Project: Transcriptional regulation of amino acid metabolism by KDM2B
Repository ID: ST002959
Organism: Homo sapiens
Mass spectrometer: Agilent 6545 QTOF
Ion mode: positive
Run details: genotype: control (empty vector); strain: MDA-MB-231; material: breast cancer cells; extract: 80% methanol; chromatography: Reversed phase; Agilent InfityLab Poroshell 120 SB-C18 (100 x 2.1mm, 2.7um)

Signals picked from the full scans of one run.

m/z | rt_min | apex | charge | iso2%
145.049 | 0.09 | 2.2e5 | - | -
131.961 | 0.15 | 1.5e5 | - | -
144.997 | 0.16 | 2.1e5 | - | -
136.989 | 0.19 | 4.6e5 | - | -
145.049 | 0.25 | 2.1e5 | - | -
145.049 | 0.51 | 2.1e5 | - | -
144.997 | 0.63 | 2.1e5 | - | -
173.028 | 0.75 | 6.5e5 | - | -
144.997 | 0.83 | 2.0e5 | - | -
125.039 | 0.95 | 2.4e5 | - | -
302.139 | 0.95 | 2.1e5 | - | -
245.081 | 0.96 | 3.2e5 | - | -
246.089 | 0.96 | 2.1e5 | - | -
111.023 | 0.96 | 1.7e5 | - | -
307.652 | 0.97 | 1.6e6 | 1 | -
205.437 | 0.97 | 1.5e5 | - | -
291.639 | 0.98 | 8.0e5 | 2 | -
343.144 | 0.98 | 6.4e5 | - | -
174.637 | 0.98 | 3.5e5 | - | -
287.175 | 0.98 | 2.7e5 | - | -
230.117 | 0.98 | 2.5e5 | - | -
214.139 | 0.99 | 1.5e6 | - | -
271.197 | 0.99 | 7.4e5 | 1 | 17
183.141 | 0.99 | 7.0e5 | 2 | -
325.627 | 0.99 | 4.2e5 | 2 | -
85.591 | 0.99 | 3.0e5 | - | -
344.097 | 0.99 | 2.0e5 | - | -
385.178 | 0.99 | 1.9e5 | - | -
102.617 | 1.00 | 9.1e5 | - | -
200.765 | 1.00 | 5.4e5 | 3 | -
94.104 | 1.00 | 4.8e5 | - | -
136.602 | 1.00 | 3.0e5 | - | -
235.946 | 1.00 | 2.6e5 | - | -
173.170 | 1.00 | 2.1e5 | - | -
402.935 | 1.00 | 1.7e5 | - | -
93.022 | 1.00 | 1.7e5 | - | -
216.950 | 1.02 | 1.5e6 | 1 | -
230.966 | 1.02 | 1.2e6 | 1 | -
248.976 | 1.02 | 1.2e6 | - | -
181.001 | 1.02 | 1.0e6 | - | -
114.987 | 1.02 | 1.0e6 | - | -
146.030 | 1.02 | 7.8e5 | - | -
286.958 | 1.02 | 7.6e5 | - | -
328.120 | 1.02 | 6.6e5 | 1 | 20
160.045 | 1.02 | 5.5e5 | - | -
263.941 | 1.02 | 5.2e5 | - | -
144.947 | 1.02 | 3.8e5 | - | -
262.992 | 1.02 | 3.5e5 | - | -
330.930 | 1.02 | 3.5e5 | - | -
344.946 | 1.02 | 3.3e5 | - | -
277.956 | 1.02 | 3.3e5 | - | -
288.955 | 1.02 | 3.3e5 | - | -
195.017 | 1.02 | 3.2e5 | - | -
346.978 | 1.02 | 3.0e5 | - | -
287.958 | 1.02 | 2.9e5 | - | -
161.969 | 1.02 | 2.8e5 | - | -
414.953 | 1.02 | 2.7e5 | - | -
400.938 | 1.02 | 2.7e5 | - | -
304.968 | 1.02 | 2.4e5 | - | -
145.049 | 1.02 | 2.3e5 | - | -
348.941 | 1.02 | 2.2e5 | - | -
401.938 | 1.02 | 2.2e5 | - | -
249.961 | 1.02 | 2.2e5 | - | -
426.899 | 1.02 | 2.2e5 | - | -
416.951 | 1.02 | 2.0e5 | - | -
258.927 | 1.02 | 2.0e5 | - | -
216.137 | 1.02 | 2.0e5 | - | -
442.877 | 1.02 | 1.9e5 | - | -
188.040 | 1.02 | 1.9e5 | - | -
317.900 | 1.02 | 1.8e5 | - | -
241.999 | 1.02 | 1.8e5 | - | -
415.954 | 1.02 | 1.7e5 | - | -
222.970 | 1.02 | 1.6e5 | - | -
360.923 | 1.02 | 1.6e5 | - | -
339.085 | 1.02 | 1.5e5 | - | -
337.089 | 1.02 | 1.5e5 | - | -
153.006 | 1.03 | 1.5e6 | - | -
88.991 | 1.03 | 1.4e6 | - | -
110.009 | 1.03 | 1.2e6 | - | -
161.029 | 1.03 | 1.1e6 | - | -
172.978 | 1.03 | 1.1e6 | - | -
214.988 | 1.03 | 8.8e5 | 1 | -
200.972 | 1.03 | 7.2e5 | - | -
125.986 | 1.03 | 6.8e5 | - | -
174.975 | 1.03 | 6.2e5 | - | -
156.014 | 1.03 | 5.1e5 | - | -
300.973 | 1.03 | 4.5e5 | 1 | -
176.974 | 1.03 | 4.4e5 | - | -
109.035 | 1.03 | 4.4e5 | - | -
180.040 | 1.03 | 4.3e5 | - | -
332.963 | 1.03 | 3.6e5 | - | -
158.012 | 1.03 | 3.5e5 | - | -
202.970 | 1.03 | 2.3e5 | - | -
314.953 | 1.03 | 1.9e5 | - | -
182.961 | 1.03 | 1.5e5 | - | -
311.141 | 1.03 | 1.5e5 | - | -
130.965 | 1.04 | 1.6e6 | - | -
140.952 | 1.04 | 6.4e5 | - | -
305.147 | 1.04 | 5.5e5 | - | -
217.202 | 1.04 | 2.5e5 | - | -
171.991 | 1.04 | 1.6e5 | - | -
112.006 | 1.04 | 1.5e5 | - | -
183.975 | 1.04 | 1.5e5 | - | -
386.924 | 1.05 | 1.6e6 | 1 | -
454.912 | 1.05 | 1.5e6 | 1 | -
268.960 | 1.05 | 1.4e6 | - | -
282.975 | 1.05 | 9.4e5 | - | -
170.957 | 1.05 | 5.5e5 | - | -
202.191 | 1.05 | 3.8e5 | - | -
590.886 | 1.06 | 1.3e6 | - | -
658.872 | 1.06 | 1.2e6 | - | -
205.957 | 1.06 | 1.2e6 | - | -
522.899 | 1.06 | 1.1e6 | - | -
726.860 | 1.06 | 7.7e5 | - | -
225.204 | 1.06 | 5.5e5 | - | -
156.977 | 1.06 | 2.4e5 | - | -
259.248 | 1.06 | 2.1e5 | - | -
492.882 | 1.07 | 1.2e6 | - | -
560.870 | 1.07 | 1.1e6 | - | -
191.076 | 1.07 | 6.5e5 | - | -
669.371 | 1.07 | 5.3e5 | - | -
345.333 | 1.07 | 3.2e5 | - | -
259.063 | 1.07 | 2.7e5 | - | -
582.863 | 1.08 | 1.3e6 | - | -
650.848 | 1.08 | 1.2e6 | - | -
786.823 | 1.08 | 6.8e5 | - | -
82.027 | 1.08 | 2.1e5 | - | -
96.043 | 1.08 | 2.0e5 | - | -
193.131 | 1.10 | 1.5e6 | - | -
218.186 | 1.10 | 1.3e6 | - | -
346.897 | 1.10 | 1.2e6 | - | -
160.180 | 1.10 | 4.3e5 | - | -
275.243 | 1.10 | 3.2e5 | - | -
251.159 | 1.11 | 1.5e6 | - | -
168.147 | 1.11 | 1.3e6 | - | -
124.937 | 1.11 | 1.1e6 | - | -
441.297 | 1.11 | 4.5e5 | - | -
236.071 | 1.11 | 2.0e5 | - | -
234.893 | 1.12 | 1.2e6 | - | -
302.828 | 1.12 | 1.2e6 | - | -
166.934 | 1.12 | 7.1e5 | - | -
366.805 | 1.12 | 6.4e5 | - | -
304.825 | 1.12 | 6.4e5 | - | -
182.902 | 1.12 | 6.0e5 | - | -
169.985 | 1.12 | 5.8e5 | - | -
293.150 | 1.12 | 3.3e5 | - | -
170.854 | 1.17 | 2.3e5 | - | -
111.089 | 1.17 | 2.0e5 | - | -
228.812 | 1.17 | 1.8e5 | - | -
502.677 | 1.19 | 1.6e6 | - | -
298.817 | 1.19 | 1.5e6 | - | -
234.893 | 1.19 | 1.5e6 | - | -
560.636 | 1.19 | 1.5e6 | - | -
524.706 | 1.19 | 1.5e6 | - | -
466.749 | 1.19 | 1.4e6 | - | -
354.779 | 1.19 | 1.4e6 | - | -
472.694 | 1.19 | 1.4e6 | - | -
614.599 | 1.19 | 1.3e6 | - | -
618.594 | 1.19 | 1.3e6 | - | -
464.752 | 1.19 | 1.3e6 | - | -
406.793 | 1.19 | 1.2e6 | - | -
356.776 | 1.19 | 1.2e6 | - | -
156.877 | 1.19 | 1.1e6 | - | -
624.630 | 1.19 | 1.1e6 | - | -
414.735 | 1.19 | 1.0e6 | - | -
684.584 | 1.19 | 9.9e5 | - | -
554.645 | 1.19 | 9.7e5 | - | -
674.555 | 1.19 | 9.0e5 | - | -
564.584 | 1.19 | 9.0e5 | - | -
522.711 | 1.19 | 8.9e5 | - | -
562.587 | 1.19 | 8.8e5 | - | -
308.217 | 1.19 | 8.7e5 | - | -
526.703 | 1.19 | 8.4e5 | - | -
114.892 | 1.19 | 8.1e5 | - | -
532.649 | 1.19 | 8.0e5 | - | -
686.582 | 1.19 | 7.9e5 | - | -
582.665 | 1.19 | 7.7e5 | - | -
690.554 | 1.19 | 7.5e5 | - | -
676.552 | 1.19 | 7.4e5 | - | -
584.662 | 1.19 | 7.4e5 | - | -
732.513 | 1.19 | 7.2e5 | - | -
244.870 | 1.19 | 7.2e5 | - | -
470.696 | 1.19 | 7.1e5 | - | -
251.159 | 1.19 | 7.1e5 | - | -
734.510 | 1.19 | 6.7e5 | - | -
790.471 | 1.19 | 6.6e5 | - | -
590.607 | 1.19 | 6.4e5 | - | -
682.589 | 1.19 | 6.1e5 | - | -
240.859 | 1.19 | 6.1e5 | - | -
288.768 | 1.19 | 6.0e5 | - | -
302.828 | 1.19 | 5.9e5 | - | -
588.610 | 1.19 | 5.8e5 | - | -
672.560 | 1.19 | 5.7e5 | - | -
89.108 | 1.19 | 5.4e5 | - | -
612.605 | 1.19 | 5.3e5 | - | -
788.473 | 1.19 | 5.2e5 | - | -
794.465 | 1.19 | 4.9e5 | - | -
730.517 | 1.19 | 4.8e5 | - | -
640.627 | 1.19 | 4.8e5 | - | -
540.680 | 1.19 | 4.7e5 | - | -
